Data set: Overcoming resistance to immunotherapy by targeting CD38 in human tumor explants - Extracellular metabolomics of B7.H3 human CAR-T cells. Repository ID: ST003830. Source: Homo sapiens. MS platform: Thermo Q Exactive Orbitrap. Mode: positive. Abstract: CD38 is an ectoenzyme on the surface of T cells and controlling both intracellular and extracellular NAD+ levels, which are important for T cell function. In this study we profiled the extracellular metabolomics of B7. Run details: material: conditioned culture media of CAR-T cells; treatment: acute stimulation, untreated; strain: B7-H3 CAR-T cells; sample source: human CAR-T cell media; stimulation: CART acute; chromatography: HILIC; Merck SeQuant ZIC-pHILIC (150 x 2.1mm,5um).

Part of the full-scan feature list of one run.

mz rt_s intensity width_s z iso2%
151.050 435 6.1e5 9 - -
214.108 435 5.8e5 9 - -
304.120 435 5.6e5 7 - -
402.212 435 5.1e5 8 - -
103.039 436 1.0e6 13 - -
310.113 436 5.5e5 18 - -
242.102 438 1.3e6 10 - -
194.048 438 8.1e5 22 - -
382.097 439 7.5e5 9 - -
116.037 440 3.9e6 22 - -
121.088 441 5.7e5 21 - -
157.097 442 3.0e6 18 - -
231.134 442 8.3e5 14 - -
122.080 442 6.6e5 11 - -
186.149 442 4.9e5 54 - -
138.053 443 7.7e5 10 - -
231.076 443 7.5e5 9 - -
121.081 444 3.0e6 17 - -
160.035 444 1.8e6 10 - -
221.092 444 7.5e5 23 - -
241.155 446 3.5e6 18 1 -
75.076 447 3.1e6 16 - -
275.087 447 1.6e6 32 - -
354.202 447 4.7e5 20 - -
116.077 448 2.7e6 16 - -
327.158 449 9.9e5 18 - -
116.082 449 9.2e5 15 - -
198.113 449 5.2e5 13 - -
117.078 449 4.7e5 16 - -
211.105 451 5.1e5 9 - -
126.092 451 4.8e5 13 - -
121.065 453 2.2e6 5 - -
378.140 453 2.1e6 12 1 -
170.129 453 1.5e6 22 - -
184.061 453 1.2e6 20 - -
269.074 453 7.3e5 10 - -
211.072 453 5.3e5 13 - -
304.103 453 4.8e5 36 - -
104.071 454 3.1e6 8 - -
203.103 454 1.1e6 17 - -
165.047 454 6.0e5 5 - -
173.129 454 4.1e5 13 - -
212.103 455 1.6e6 18 - -
257.125 455 1.1e6 9 - -
152.047 455 8.0e5 75 - -
95.049 455 6.3e5 6 - -
175.072 455 5.6e5 21 - -
242.150 455 4.8e5 18 - -
109.065 455 4.3e5 14 - -
264.079 456 1.8e6 22 1 -
226.045 456 1.7e6 13 - -
366.116 456 1.3e6 22 1 -
107.049 456 9.3e5 13 - -
289.073 456 4.7e5 21 - -
444.150 457 3.0e6 13 - -
285.058 457 1.3e6 15 1 -
206.082 457 8.7e5 13 - -
170.085 457 8.1e5 6 - -
228.098 457 7.5e5 28 - -
109.076 457 6.1e5 22 - -
160.076 457 6.1e5 13 - -
184.072 457 6.1e5 24 - -
246.069 457 5.8e5 18 - -
113.035 457 5.7e5 14 - -
191.105 458 2.6e6 12 - -
127.076 458 2.0e6 14 - -
137.060 458 1.9e6 15 - -
150.076 458 1.8e6 17 - -
183.078 458 1.7e6 14 - -
126.103 458 1.7e6 13 - -
115.039 458 1.3e6 23 - -
144.982 458 1.2e6 48 - -
103.054 458 8.0e5 12 - -
367.050 458 7.4e5 21 - -
77.039 458 4.5e5 12 - -
130.068 459 2.9e6 10 - -
182.092 459 2.0e6 12 - -
91.054 459 1.3e6 13 - -
168.138 459 5.5e5 25 - -
160.108 459 4.2e5 10 - -
288.203 459 4.0e5 9 - -
186.222 461 3.2e6 92 1 -
182.091 461 2.6e6 15 - -
597.112 461 1.8e6 15 1 -
223.108 461 1.5e6 13 1 -
156.074 461 1.4e6 13 - -
182.017 461 9.3e5 15 - -
164.071 461 8.2e5 14 - -
144.096 461 7.3e5 10 - -
119.069 461 6.9e5 13 - -
445.154 461 6.4e5 14 - -
381.137 461 6.3e5 13 - -
420.213 461 5.1e5 15 - -
90.055 462 2.0e6 5 - -
125.071 462 1.2e6 31 - -
100.076 462 1.1e6 13 - -
171.090 462 1.1e6 18 - -
194.085 462 1.1e6 68 - -
123.085 462 7.4e5 5 - -
136.080 462 6.4e5 15 - -
173.081 462 4.7e5 17 - -
137.073 462 4.3e5 7 - -
300.123 463 1.3e6 13 - -
153.066 463 9.2e5 15 - -
187.144 463 6.5e5 55 - -
188.071 463 6.1e5 38 - -
314.135 463 4.2e5 9 - -
202.119 464 1.4e6 18 - -
171.077 465 3.6e6 14 1 -
190.108 465 2.2e6 67 1 -
130.159 465 2.1e6 84 - -
273.108 465 1.3e6 29 - -
163.109 465 5.9e5 5 - -
112.112 466 4.8e5 87 - -
172.133 469 2.3e6 67 - -
162.059 469 7.4e5 10 - -
146.981 469 6.6e5 29 - -
162.136 469 5.1e5 8 - -
449.039 469 4.6e5 13 - -
230.066 469 4.5e5 28 - -
236.014 470 2.4e6 38 - -
162.118 470 2.1e6 12 - -
204.160 470 6.6e5 16 - -
162.102 470 6.3e5 13 - -
251.988 470 4.9e5 20 - -
161.092 471 3.1e6 13 1 -
291.119 471 1.0e6 17 - -
229.093 471 1.0e6 13 - -
198.076 471 8.5e5 17 - -
260.197 471 4.8e5 10 - -
215.103 471 4.6e5 32 - -
308.113 471 4.2e5 29 - -
148.043 472 3.8e6 12 - -
187.071 472 2.8e6 24 1 -
163.110 472 1.7e6 12 - -
228.196 472 1.0e6 66 - -
194.118 472 7.6e5 75 - -
169.061 472 5.8e5 30 - -
120.066 473 3.5e6 16 - -
88.076 473 1.5e6 68 - -
141.066 473 1.1e6 24 - -
149.024 473 9.9e5 69 - -
158.154 473 7.2e5 62 - -
257.027 473 6.6e5 12 - -
137.071 473 6.4e5 28 - -
102.091 473 5.9e5 14 - -
128.107 473 5.6e5 69 - -
367.098 473 5.2e5 12 - -
89.071 473 4.8e5 43 - -
138.055 473 4.5e5 22 - -
191.103 473 4.3e5 21 - -
89.035 474 1.4e6 13 - -
155.082 474 1.2e6 25 - -
350.162 474 1.2e6 9 - -
259.140 474 1.0e6 13 - -
251.075 474 9.9e5 12 - -
307.026 474 8.1e5 23 - -
320.073 474 7.9e5 10 - -
212.067 474 6.4e5 12 - -
206.045 474 4.9e5 13 - -
239.114 474 4.5e5 13 - -
215.066 476 1.0e6 25 - -
451.173 476 8.4e5 12 - -
206.102 476 8.1e5 12 - -
717.823 476 5.0e5 20 1 -
312.110 478 5.0e5 15 - -
281.030 478 4.8e5 16 - -
257.150 478 4.2e5 33 - -
550.195 479 1.6e6 13 - -
202.071 479 1.5e6 21 - -
413.084 479 1.3e6 15 1 -
276.108 479 9.9e5 24 - -
244.079 479 7.9e5 15 - -
277.089 479 7.6e5 13 - -
294.155 479 7.3e5 39 - -
469.080 479 7.0e5 16 - -
379.121 479 5.0e5 9 - -
218.114 479 4.7e5 20 - -
168.066 479 4.5e5 29 - -
403.230 479 4.3e5 11 - -
270.145 479 4.1e5 11 - -
276.144 480 4.0e6 10 1 -
204.087 480 3.2e6 18 - -
579.152 480 2.5e6 11 1 -
155.043 480 2.2e6 17 - -
145.050 480 1.8e6 17 - -
176.105 480 1.2e6 16 - -
156.102 480 1.2e6 14 - -
368.136 480 8.9e5 14 - -
175.115 480 7.8e5 15 - -
494.080 480 6.4e5 18 - -
262.129 480 5.8e5 30 - -
261.121 480 5.3e5 24 - -
402.082 480 5.1e5 17 - -
163.060 480 5.1e5 13 - -
574.196 480 4.4e5 13 - -
221.113 480 4.2e5 22 - -
85.029 481 1.3e6 20 - -
175.119 481 1.1e6 38 - -
175.102 481 8.8e5 13 - -
